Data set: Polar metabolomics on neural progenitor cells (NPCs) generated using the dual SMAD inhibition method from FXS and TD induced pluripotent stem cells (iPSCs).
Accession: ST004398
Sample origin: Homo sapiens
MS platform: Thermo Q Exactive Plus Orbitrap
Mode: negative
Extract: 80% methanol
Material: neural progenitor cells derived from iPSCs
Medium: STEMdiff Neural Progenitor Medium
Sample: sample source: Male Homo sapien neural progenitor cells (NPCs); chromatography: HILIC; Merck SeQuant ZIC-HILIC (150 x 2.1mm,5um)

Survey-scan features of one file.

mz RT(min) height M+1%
198.078 6.34 1.9e6 10
173.046 6.34 1.8e6 -
146.035 6.34 1.8e6 -
160.051 6.34 1.8e6 -
137.034 6.34 1.7e6 -
94.003 6.34 1.7e6 -
164.046 6.34 1.6e6 -
119.024 6.34 1.5e6 -
216.089 6.34 1.5e6 -
150.030 6.34 1.4e6 -
116.024 6.34 1.4e6 -
130.086 6.34 1.3e6 -
123.019 6.34 1.3e6 -
108.055 6.34 1.3e6 -
190.073 6.34 1.3e6 -
191.019 6.37 8.3e6 7
129.018 6.37 7.5e6 -
106.040 6.41 2.3e7 -
116.070 6.41 5.0e6 -
120.055 6.41 2.1e6 -
105.044 6.41 1.9e6 -
92.024 6.41 1.7e6 -
89.023 6.46 1.3e7 -
123.044 6.48 2.2e6 -
91.029 6.56 3.4e6 -
120.055 6.58 1.7e6 -
114.055 6.65 1.4e7 6
89.023 6.65 1.3e7 -
106.040 6.70 2.7e7 -
91.029 6.70 3.9e6 -
118.040 6.70 2.6e6 -
105.045 6.70 2.3e6 -
92.024 6.72 2.0e6 -
180.066 6.74 6.8e6 10
202.048 6.74 1.3e6 11
91.029 6.89 3.5e6 -
172.957 6.91 1.5e6 -
121.028 6.98 1.7e6 8
89.023 7.01 1.0e7 -
94.979 7.01 7.8e6 -
106.040 7.12 3.2e7 5
132.055 7.12 6.9e6 -
91.029 7.12 5.0e6 -
92.024 7.12 2.9e6 -
121.051 7.12 2.9e6 -
134.035 7.12 2.7e6 6
120.055 7.12 2.7e6 7
105.044 7.12 2.4e6 -
118.040 7.12 2.4e6 7
123.055 7.12 1.9e6 -
107.024 7.12 1.9e6 -
108.019 7.12 1.6e6 -
111.019 7.12 1.6e6 -
121.028 7.12 1.6e6 -
110.035 7.12 1.5e6 -
287.052 7.18 1.7e6 -
327.057 7.18 1.4e6 11
323.079 7.18 1.4e6 11
135.029 7.20 2.6e7 4
91.029 7.22 4.3e6 -
81.044 7.22 2.0e6 -
270.946 7.34 1.6e6 7
245.043 7.36 6.6e6 7
111.007 7.39 2.5e6 -
163.024 7.39 2.0e6 -
325.095 7.39 1.9e6 12
135.029 7.41 3.0e7 4
99.007 7.41 3.9e6 5
91.029 7.41 2.2e6 -
181.071 7.43 6.8e6 8
239.003 7.43 1.6e6 -
217.048 7.46 2.7e7 7
208.934 7.46 7.5e6 -
210.931 7.46 3.0e6 -
285.045 7.46 1.3e7 6
284.049 7.46 3.2e6 -
286.912 7.46 2.2e6 -
363.023 7.46 2.2e6 14
130.888 7.51 9.4e6 11
207.067 7.51 1.5e6 -
89.023 7.53 1.3e7 -
92.927 7.53 9.0e6 -
128.891 7.53 7.8e6 14
94.924 7.53 6.7e6 -
128.034 7.53 3.0e6 -
330.919 7.55 3.0e6 24
312.908 7.55 2.7e6 26
145.013 7.58 2.0e6 -
258.921 7.58 1.7e6 -
198.954 7.60 3.2e6 -
252.941 7.60 1.4e6 -
290.088 7.60 1.4e6 11
107.035 7.62 8.5e6 -
131.035 7.62 3.9e6 -
91.029 7.62 2.0e6 -
87.007 7.62 2.0e6 -
90.008 7.62 1.6e6 -
176.055 7.65 2.7e7 7
158.045 7.65 8.1e6 6
280.104 7.65 1.8e6 9
250.093 7.65 1.4e6 16
89.023 7.67 2.0e7 -
96.968 7.67 1.5e7 -
98.965 7.67 5.2e6 -
128.034 7.70 9.2e6 -
94.924 7.70 6.2e6 -
232.924 7.70 1.9e6 -
378.098 7.70 1.4e6 13
215.032 7.72 1.1e8 7
118.050 7.72 8.5e6 -
308.099 7.72 7.9e6 11
319.006 7.72 7.2e6 17
283.030 7.72 5.6e6 5
361.007 7.72 2.7e6 13
275.054 7.72 2.1e6 9
318.010 7.72 2.0e6 -
147.029 7.72 1.9e6 -
282.033 7.72 1.4e6 -
226.996 7.74 7.6e7 7
89.023 7.74 1.8e7 -
173.008 7.74 1.0e7 6
142.997 7.74 9.2e6 5
99.007 7.74 6.9e6 4
208.985 7.74 5.7e6 8
191.019 7.74 5.4e6 7
226.012 7.74 5.0e6 8
111.007 7.74 4.0e6 6
117.018 7.74 2.4e6 -
112.987 7.74 2.0e6 -
85.028 7.74 1.4e6 -
128.034 7.81 1.0e7 -
118.050 7.84 7.3e6 5
195.050 7.86 1.6e7 6
107.035 7.86 1.1e7 5
109.039 7.86 7.1e6 6
83.024 7.86 6.9e6 3
132.055 7.86 5.2e6 -
145.051 7.86 4.9e6 8
91.029 7.86 3.8e6 5
148.050 7.86 3.1e6 6
92.024 7.86 3.0e6 -
131.035 7.86 3.0e6 -
122.035 7.86 2.8e6 7
136.050 7.86 2.7e6 -
82.028 7.86 2.6e6 -
163.061 7.86 2.4e6 7
157.051 7.86 2.3e6 -
105.044 7.86 2.1e6 8
130.040 7.86 2.0e6 7
118.040 7.86 1.9e6 -
107.024 7.86 1.9e6 -
150.066 7.86 1.8e6 -
110.035 7.86 1.8e6 -
81.044 7.86 1.8e6 -
82.040 7.86 1.7e6 -
108.019 7.86 1.6e6 -
162.066 7.86 1.5e6 -
93.008 7.86 1.4e6 -
95.024 7.86 1.4e6 -
189.077 7.86 1.3e6 -
88.039 7.88 7.8e6 -
165.039 7.88 4.0e6 5
123.044 7.91 2.3e6 -
89.023 7.93 1.4e7 -
130.061 7.93 2.9e6 6
128.034 7.96 5.5e6 -
111.007 7.96 2.4e6 -
142.997 7.98 4.9e6 -
367.105 7.98 4.8e6 14
121.028 8.00 1.7e6 7
71.012 8.00 1.4e6 -
175.024 8.03 1.9e7 -
111.007 8.03 2.2e6 6
379.069 8.03 1.7e6 14
113.023 8.03 1.4e6 -
176.055 8.05 4.5e6 6
346.056 8.05 2.0e6 11
101.023 8.05 1.3e6 -
307.115 8.05 3.4e6 12
158.045 8.07 2.6e6 -
147.029 8.07 2.6e6 6
175.024 8.10 9.8e7 -
107.035 8.10 6.3e6 -
83.024 8.10 3.5e6 -
131.035 8.10 1.9e6 -
325.125 8.10 1.5e6 12
145.061 8.12 6.2e7 -
363.074 8.12 4.0e6 14
218.066 8.17 1.7e6 11
540.054 8.17 5.7e6 17
115.002 8.19 1.4e7 -
87.007 8.19 1.1e7 -
128.034 8.19 1.1e7 -
107.035 8.19 7.6e6 -
175.015 8.19 3.2e6 -
662.102 8.19 3.1e6 25
131.035 8.19 1.9e6 -
121.028 8.19 1.8e6 -
145.061 8.21 9.9e7 5
127.050 8.21 6.5e6 7
